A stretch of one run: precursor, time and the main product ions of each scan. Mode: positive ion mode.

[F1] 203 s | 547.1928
above 30% of base peak: [337.103]
5-30%: [338.105; 233.078]
below 5%: [335.180]

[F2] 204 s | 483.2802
above 30% of base peak: [133.089; 481.252]
5-30%: [177.108; 337.108; 406.732; 188.093; 285.070; 233.087; 365.133; 384.131]

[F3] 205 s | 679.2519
above 30% of base peak: [365.136; 337.103]
5-30%: [366.136; 338.107; 365.081; 469.155]
below 5%: [367.149; 366.082; 351.178; 353.195]

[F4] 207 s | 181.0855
above 30% of base peak: [105.033; 123.041]
5-30%: [135.074; 130.881; 165.090; 165.120; 163.077; 137.131; 123.074; 113.959]

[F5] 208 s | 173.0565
above 30% of base peak: [173.056]
5-30%: [150.006; 122.027; 95.088; 140.033]
below 5%: [149.932]

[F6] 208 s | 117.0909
above 30% of base peak: [117.092]
5-30%: [89.058]

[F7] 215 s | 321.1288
above 30% of base peak: [321.132]
5-30%: [319.208; 226.060; 190.163; 319.144; 154.046; 264.086; 267.147; 183.162; 313.069]

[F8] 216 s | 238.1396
above 30% of base peak: [163.075; 238.137]
5-30%: [180.148; 175.141; 185.088; 139.109; 207.140; 105.026; 178.991; 104.054]

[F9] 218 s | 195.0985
above 30% of base peak: [195.096]
5-30%: [99.082; 107.082]

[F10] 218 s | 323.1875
above 30% of base peak: [323.183; 224.130]
5-30%: [288.194; 226.132; 181.153; 233.193; 307.170; 210.111; 321.248; 281.244]

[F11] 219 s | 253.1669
above 30% of base peak: [253.166]
5-30%: [105.024; 234.095; 115.045; 215.000; 219.211; 220.990; 235.097; 137.958; 237.170]

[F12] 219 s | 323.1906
above 30% of base peak: [224.125; 321.126; 321.220; 321.195; 176.116; 321.161; 111.081; 209.111; 95.079; 152.113]

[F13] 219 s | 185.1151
above 30% of base peak: [167.107; 157.143; 181.130; 170.045; 181.953; 163.113; 149.043; 123.106; 169.081; 145.105]

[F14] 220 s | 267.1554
above 30% of base peak: [267.154]
5-30%: [106.068; 245.052; 100.039; 131.092; 215.039; 141.088; 215.105; 263.077; 251.184]

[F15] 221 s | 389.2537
above 30% of base peak: [233.079; 265.176; 165.091; 387.264; 224.984; 260.169; 86.089; 153.089; 365.019; 156.074]

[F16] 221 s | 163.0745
above 30% of base peak: [105.030; 131.055; 83.079; 105.070; 106.077; 106.037; 135.118]
5-30%: [122.092; 108.143; 105.138]

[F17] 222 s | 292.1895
above 30% of base peak: [292.187; 178.084]
5-30%: [132.079; 274.185; 105.071; 98.971; 273.181; 179.068; 223.083; 172.098]

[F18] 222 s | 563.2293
above 30% of base peak: [337.106]
5-30%: [337.058; 233.076; 365.137; 249.105; 338.107; 365.079; 334.103; 367.250; 337.019]

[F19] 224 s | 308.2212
above 30% of base peak: [308.218; 290.207]
5-30%: [98.064; 291.204; 291.180; 179.134]
below 5%: [262.189; 262.214; 256.060; 290.132]

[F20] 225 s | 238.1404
above 30% of base peak: [238.144; 163.070; 105.035]
5-30%: [215.934; 89.063; 106.038; 219.117; 221.162; 191.114; 192.149]

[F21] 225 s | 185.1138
above 30% of base peak: [185.112]
5-30%: [166.130; 181.128; 181.042; 167.068; 168.146; 163.105; 125.058; 167.109; 121.082]

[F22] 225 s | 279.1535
above 30% of base peak: [277.199; 260.199; 105.069; 234.934; 259.170; 91.045; 165.162; 93.066; 95.050; 133.098]

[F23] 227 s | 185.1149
above 30% of base peak: [185.114; 163.105]
5-30%: [95.048; 127.086; 116.105; 123.120]
below 5%: [169.971]

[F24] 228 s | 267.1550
above 30% of base peak: [267.155]
5-30%: [233.200; 99.054; 105.033; 121.072; 234.117; 207.060; 155.096; 249.110; 163.095]

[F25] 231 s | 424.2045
above 30% of base peak: [233.077]
5-30%: [422.280; 236.061; 180.988; 354.236; 127.031; 180.097; 209.032; 335.218; 215.095]

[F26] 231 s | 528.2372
above 30% of base peak: [337.104]
5-30%: [338.111; 233.072; 526.389; 345.102; 525.263; 113.064; 261.107; 323.179; 270.156]

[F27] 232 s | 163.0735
above 30% of base peak: [163.075]
5-30%: [105.069; 139.991; 105.032]

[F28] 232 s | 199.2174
above 30% of base peak: [199.215]
5-30%: [91.053; 183.088; 105.030; 183.049]

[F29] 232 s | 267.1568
above 30% of base peak: [249.153; 107.085; 181.067; 205.171; 91.054; 128.115; 193.093; 141.008; 95.083; 245.063]

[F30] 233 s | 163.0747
above 30% of base peak: [105.031; 136.115]
5-30%: [75.078]

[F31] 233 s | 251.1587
above 30% of base peak: [166.084; 177.118]
5-30%: [166.047; 197.011; 120.085; 178.941; 233.125; 118.089; 206.155; 121.083]

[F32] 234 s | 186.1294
above 30% of base peak: [186.126; 170.044; 113.100; 163.115; 145.108]
5-30%: [164.104; 123.088; 111.082; 139.038; 99.963]

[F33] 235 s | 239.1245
above 30% of base peak: [163.078]
5-30%: [105.035; 105.071; 237.115; 175.135; 155.898; 194.156; 223.149; 137.098; 153.983]

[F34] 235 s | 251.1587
above 30% of base peak: [251.160]
5-30%: [98.099; 132.096; 133.046; 191.109; 229.081; 166.065; 205.147; 247.101; 192.111]

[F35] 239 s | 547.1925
above 30% of base peak: [337.103]
5-30%: [338.105; 233.075]
below 5%: [545.288]

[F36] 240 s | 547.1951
above 30% of base peak: [337.103]
5-30%: [338.106; 545.314; 233.070; 309.185; 339.102; 307.186; 544.277]
below 5%: [284.069; 337.027]

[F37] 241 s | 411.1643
above 30% of base peak: [409.255; 291.123; 409.202; 409.147; 149.097; 210.156; 395.238; 133.021; 305.212; 351.139]

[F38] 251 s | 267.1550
above 30% of base peak: [245.054; 222.128; 95.085; 133.111; 215.180; 207.139; 98.058; 123.048; 113.095; 221.189]

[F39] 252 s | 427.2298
above 30% of base peak: [427.227]
5-30%: [425.229; 425.211; 155.111; 425.295; 242.208; 261.118; 253.070; 224.155; 314.204]

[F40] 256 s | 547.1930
above 30% of base peak: [337.105]
5-30%: [338.104; 233.073; 261.112]
below 5%: [545.333; 306.167; 205.081; 337.005]

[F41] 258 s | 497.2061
above 30% of base peak: [261.107; 259.092]
5-30%: [260.095; 262.111]
below 5%: [495.298; 437.145; 317.137; 377.165; 495.161; 437.175]

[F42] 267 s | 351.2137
above 30% of base peak: [351.211]
5-30%: [349.209; 331.182; 349.176]
below 5%: [289.203; 166.120; 95.090; 331.137; 125.085; 249.112]

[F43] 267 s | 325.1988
above 30% of base peak: [323.207; 171.072; 306.198; 265.244; 237.125; 150.063; 289.173; 282.139; 309.196; 149.043]

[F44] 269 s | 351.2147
above 30% of base peak: [351.212]
5-30%: [349.187; 315.200; 177.121; 335.191; 342.160; 335.217; 271.180; 231.216; 315.170]

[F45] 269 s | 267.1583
above 30% of base peak: [127.108; 121.053; 251.249; 167.143; 212.102; 251.205; 178.089; 167.107; 241.131; 107.090]

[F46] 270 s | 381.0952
above 30% of base peak: [233.076; 379.249; 379.142; 379.196; 361.252; 365.217]
5-30%: [262.204; 93.034; 254.207; 361.205]

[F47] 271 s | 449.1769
above 30% of base peak: [449.176]
5-30%: [333.095]
below 5%: [334.088; 447.276; 233.083; 292.188; 333.195; 261.073; 429.252; 259.160]

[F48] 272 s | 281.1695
above 30% of base peak: [281.169; 263.245]
5-30%: [247.231; 97.059; 97.098; 265.167; 209.185; 111.115; 217.014; 279.176]

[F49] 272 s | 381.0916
above 30% of base peak: [379.185; 379.247; 160.073; 149.062; 295.233; 127.081; 214.119; 263.182; 232.136; 248.172]

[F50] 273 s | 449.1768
above 30% of base peak: [449.177]
5-30%: [229.067; 447.248; 261.109; 296.257; 249.102; 129.058; 334.078]
below 5%: [246.163; 218.124]

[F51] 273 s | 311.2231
above 30% of base peak: [309.153; 309.242; 293.196; 277.213; 275.182; 195.123; 276.209; 173.104; 292.201; 224.127]

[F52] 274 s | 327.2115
above 30% of base peak: [289.183; 291.198; 155.110; 325.163; 261.184; 191.169; 325.224; 99.051; 122.107; 285.293]

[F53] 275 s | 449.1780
above 30% of base peak: [449.178; 149.058; 193.086]
5-30%: [149.019; 237.074; 341.090; 429.232; 241.141; 447.250; 327.113]

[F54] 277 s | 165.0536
above 30% of base peak: [165.050]
5-30%: [121.022; 122.025; 105.035; 124.029; 149.048; 106.034]
below 5%: [156.885]

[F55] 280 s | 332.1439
above 30% of base peak: [149.059; 165.053]
5-30%: [166.054; 330.212; 109.102; 279.225; 121.020; 209.117; 313.234; 296.191]

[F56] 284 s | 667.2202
above 30% of base peak: [337.103; 353.097; 549.222; 609.247; 609.215; 227.140; 287.170]
5-30%: [169.098; 610.282; 665.292]

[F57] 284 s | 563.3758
above 30% of base peak: [563.370]
5-30%: [353.096; 561.329; 337.110; 261.111; 189.093; 233.078; 350.163]
below 5%: [353.201; 365.134]

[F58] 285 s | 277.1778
above 30% of base peak: [277.176]
5-30%: [109.101; 243.212; 179.143; 173.126; 105.063; 137.122; 229.063; 190.123; 120.082]

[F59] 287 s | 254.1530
above 30% of base peak: [254.154; 163.079; 105.071]
5-30%: [235.158; 125.062; 147.112; 165.118; 230.067; 171.024; 143.112]

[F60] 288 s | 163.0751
above 30% of base peak: [105.034; 105.072]
5-30%: [106.039; 123.044; 89.052]

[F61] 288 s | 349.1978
above 30% of base peak: [349.194; 181.050; 347.181]
5-30%: [133.098; 347.257; 149.060; 261.126; 193.048; 333.218; 105.012]

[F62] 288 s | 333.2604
above 30% of base peak: [149.059; 279.236]
5-30%: [105.032; 150.065; 331.194; 173.118; 279.200; 165.050; 160.990; 317.226]

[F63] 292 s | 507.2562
above 30% of base peak: [261.108]
5-30%: [262.106; 261.056; 259.085; 269.121; 268.164]
below 5%: [505.269; 504.339; 321.260; 201.040]

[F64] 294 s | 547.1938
above 30% of base peak: [337.104]
5-30%: [338.107; 233.075; 261.106; 545.339; 545.313]
below 5%: [339.113; 337.006; 234.067; 545.371]

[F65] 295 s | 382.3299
above 30% of base peak: [382.332]
5-30%: [158.110; 365.230; 365.328; 380.306; 380.262; 291.198; 99.085; 253.111; 265.185]

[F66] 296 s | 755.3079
above 30% of base peak: [755.310]
5-30%: [695.287; 253.152; 635.273; 696.296; 575.239; 696.246; 313.179; 697.295; 365.131]

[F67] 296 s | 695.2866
above 30% of base peak: [695.295; 253.157]
5-30%: [365.139; 351.214; 635.268; 383.235; 575.240; 337.104; 515.216; 693.404]

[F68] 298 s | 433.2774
above 30% of base peak: [433.278; 415.270]
5-30%: [137.047; 416.274; 431.257; 431.287; 301.140; 292.179; 274.169; 233.076]

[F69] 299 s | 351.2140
above 30% of base peak: [351.210]
5-30%: [349.197; 177.091; 315.191; 349.157; 122.085; 283.164; 349.282; 109.104; 161.139]

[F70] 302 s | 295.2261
above 30% of base peak: [277.214; 293.211; 189.109; 279.231]
5-30%: [233.230; 261.222; 277.173; 278.217; 179.144; 141.125]

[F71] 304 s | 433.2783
above 30% of base peak: [433.282; 137.044]
5-30%: [431.235; 317.213; 417.278; 431.310; 260.215; 431.280; 233.069; 121.051]

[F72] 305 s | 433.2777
above 30% of base peak: [431.252; 137.045; 278.174; 271.111; 175.075; 245.230; 184.074; 387.250; 118.087; 134.960]

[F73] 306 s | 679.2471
above 30% of base peak: [365.135; 337.103; 335.215]
5-30%: [366.130; 217.046; 336.227; 338.110; 369.089; 367.148]
below 5%: [365.198]

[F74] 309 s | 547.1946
above 30% of base peak: [337.104; 233.078]
5-30%: [338.107; 545.334; 335.219; 337.027]
below 5%: [334.200; 336.222; 349.209; 339.124]

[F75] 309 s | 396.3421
above 30% of base peak: [396.347]
5-30%: [394.113; 128.146; 394.262; 174.129; 338.997; 284.160; 211.080; 236.099; 369.203]

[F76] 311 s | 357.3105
above 30% of base peak: [357.310; 355.274]
5-30%: [339.205; 84.084; 112.079; 137.130; 187.123; 179.077; 213.151; 153.128]

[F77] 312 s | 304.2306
above 30% of base peak: [240.233; 190.953; 97.064; 188.017; 235.974]
5-30%: [286.102; 122.079; 105.021; 192.133; 286.194]

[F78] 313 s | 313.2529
above 30% of base peak: [149.058; 295.228; 277.215]
5-30%: [296.226; 243.185; 279.230; 105.033; 311.127; 165.134; 278.213]

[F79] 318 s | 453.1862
above 30% of base peak: [435.269; 451.264; 166.014; 233.064; 261.107; 437.299; 140.072; 451.370; 379.189; 222.065]

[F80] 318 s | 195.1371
above 30% of base peak: [195.135; 177.131]
5-30%: [97.060; 81.063; 95.086; 149.133; 161.071; 122.069]

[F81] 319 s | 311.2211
above 30% of base peak: [293.205; 295.231; 173.114; 311.220; 109.099; 292.196; 291.195; 93.070]
5-30%: [294.203; 275.193]

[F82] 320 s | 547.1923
above 30% of base peak: [337.103; 335.216]
5-30%: [233.079; 338.109; 545.349; 336.224; 261.106; 337.011; 545.311; 339.109]

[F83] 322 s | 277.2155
above 30% of base peak: [261.218; 109.103; 93.069; 179.149; 105.063; 243.201; 85.068; 185.136; 217.164; 161.111]

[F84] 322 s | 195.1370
above 30% of base peak: [195.133; 149.136]
5-30%: [177.165; 91.059; 177.129; 159.112; 93.071; 176.146; 178.132; 179.117]

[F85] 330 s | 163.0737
above 30% of base peak: [163.071]
5-30%: [105.034; 105.011; 122.099]

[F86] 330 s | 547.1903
above 30% of base peak: [337.102]
5-30%: [338.105; 233.076]

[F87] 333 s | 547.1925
above 30% of base peak: [337.104]
5-30%: [338.104; 233.076; 545.323; 545.179]
below 5%: [337.240; 339.074]

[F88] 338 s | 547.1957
above 30% of base peak: [337.102]
5-30%: [233.074; 338.106; 545.344; 544.334; 234.074; 545.179; 184.069]
below 5%: [337.222]

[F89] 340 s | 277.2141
above 30% of base peak: [277.212; 261.216]
5-30%: [105.032; 243.215; 137.135; 91.055; 251.226; 256.107; 179.108; 173.135]

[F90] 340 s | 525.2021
above 30% of base peak: [525.195]
5-30%: [305.098; 261.107; 157.085; 253.138]
below 5%: [409.123; 410.140; 193.093; 107.084; 293.222]

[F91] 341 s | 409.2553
above 30% of base peak: [409.255; 407.149; 269.138; 255.120]
5-30%: [321.175; 393.154; 391.224; 407.255; 272.108; 281.128]

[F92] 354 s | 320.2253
above 30% of base peak: [320.226; 301.212]
5-30%: [318.231; 302.223; 318.304; 279.220]
below 5%: [153.020; 303.217; 166.126; 303.146]

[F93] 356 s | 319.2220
above 30% of base peak: [319.221]
5-30%: [317.281; 317.205; 141.132; 301.214; 151.119; 163.077; 149.050; 150.061; 160.988]

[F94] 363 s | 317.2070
above 30% of base peak: [317.205; 149.059]
5-30%: [150.064]
below 5%: [105.035; 150.032; 151.065; 194.165]

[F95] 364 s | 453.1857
above 30% of base peak: [453.185]
5-30%: [331.136; 451.358]
below 5%: [433.352; 99.072; 451.301; 154.125; 175.068; 100.046; 173.126]

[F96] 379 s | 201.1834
above 30% of base peak: [201.180; 101.062]
5-30%: [183.121; 135.923; 161.084; 185.030; 88.071; 103.072]

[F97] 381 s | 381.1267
above 30% of base peak: [381.126; 261.107]
5-30%: [363.313; 177.116; 379.143; 306.232; 228.224; 362.302; 262.114; 261.055]

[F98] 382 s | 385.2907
above 30% of base peak: [385.293]
5-30%: [320.274; 320.298; 228.192]
below 5%: [365.296; 256.228; 350.321; 368.334; 208.118; 367.340]

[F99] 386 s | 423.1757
above 30% of base peak: [423.173]
5-30%: [301.139; 421.287; 421.215]
below 5%: [180.992; 302.153; 407.314; 321.112; 134.087; 279.242]

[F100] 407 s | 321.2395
above 30% of base peak: [321.238]
5-30%: [319.232; 305.242; 136.999; 303.213; 252.216; 319.257]
below 5%: [201.142; 238.113; 249.257]

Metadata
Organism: Homo sapiens
Mass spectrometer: maXis
Study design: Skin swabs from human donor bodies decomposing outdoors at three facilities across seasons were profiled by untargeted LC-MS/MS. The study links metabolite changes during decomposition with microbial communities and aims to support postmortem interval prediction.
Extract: 80% methanol
Method: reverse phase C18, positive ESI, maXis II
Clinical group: deceased
Material: skin swab
Treatment: decomposition of donor body outdoors
Dataset: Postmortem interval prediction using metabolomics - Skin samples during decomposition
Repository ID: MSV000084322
